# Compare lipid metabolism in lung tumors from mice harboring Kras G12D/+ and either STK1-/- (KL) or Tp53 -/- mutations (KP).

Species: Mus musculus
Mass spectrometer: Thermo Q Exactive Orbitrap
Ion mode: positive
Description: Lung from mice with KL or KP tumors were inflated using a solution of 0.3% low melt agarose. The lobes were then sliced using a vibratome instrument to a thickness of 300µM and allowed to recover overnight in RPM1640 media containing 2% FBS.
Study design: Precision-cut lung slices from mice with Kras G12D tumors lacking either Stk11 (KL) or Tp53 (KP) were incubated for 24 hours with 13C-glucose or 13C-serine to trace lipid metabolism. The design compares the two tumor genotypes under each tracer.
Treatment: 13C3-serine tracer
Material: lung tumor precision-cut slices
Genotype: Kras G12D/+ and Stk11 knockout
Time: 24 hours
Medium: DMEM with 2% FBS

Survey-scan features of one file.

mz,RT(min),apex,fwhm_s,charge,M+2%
919.716,14.66,1.3e6,12,-,-
551.539,14.67,5.8e5,9,-,-
589.555,14.68,5.2e5,21,-,-
903.741,14.69,5.0e6,17,-,-
920.709,14.69,4.6e6,26,1,-
952.833,14.69,3.8e6,25,1,-
667.606,14.69,7.6e5,11,-,-
961.893,14.69,6.3e5,56,-,-
1009.880,14.69,6.0e5,28,-,-
964.907,14.69,5.5e5,24,-,-
955.845,14.70,4.5e6,28,1,-
958.859,14.70,1.9e6,28,-,-
1007.876,14.70,1.6e6,32,-,-
940.807,14.70,7.8e5,14,-,-
607.566,14.70,7.7e5,20,1,-
622.577,14.70,6.0e5,14,1,-
644.634,14.71,1.5e6,6,1,-
746.702,14.71,4.8e5,5,-,-
954.848,14.71,4.1e6,31,-,-
863.780,14.71,2.4e6,17,-,-
662.644,14.71,2.4e6,6,1,19
666.603,14.71,1.4e6,13,-,-
907.754,14.71,8.7e5,19,-,-
852.854,14.71,7.5e5,15,-,-
959.863,14.72,1.0e6,35,-,-
963.904,14.72,7.7e5,39,-,-
852.744,14.74,1.6e6,16,1,-
938.852,14.74,7.0e5,32,-,-
1008.877,14.75,8.9e5,27,-,-
896.708,14.76,3.4e6,17,1,-
838.808,14.76,3.1e6,18,-,-
947.789,14.76,3.0e6,21,-,-
849.845,14.76,1.7e6,17,-,-
929.777,14.76,9.7e5,15,1,-
832.726,14.76,9.6e5,20,1,-
922.719,14.76,8.7e5,17,-,-
884.810,14.76,5.1e5,18,-,-
831.784,14.77,2.8e6,19,-,-
827.710,14.77,2.1e6,18,1,-
843.824,14.77,1.2e6,17,1,-
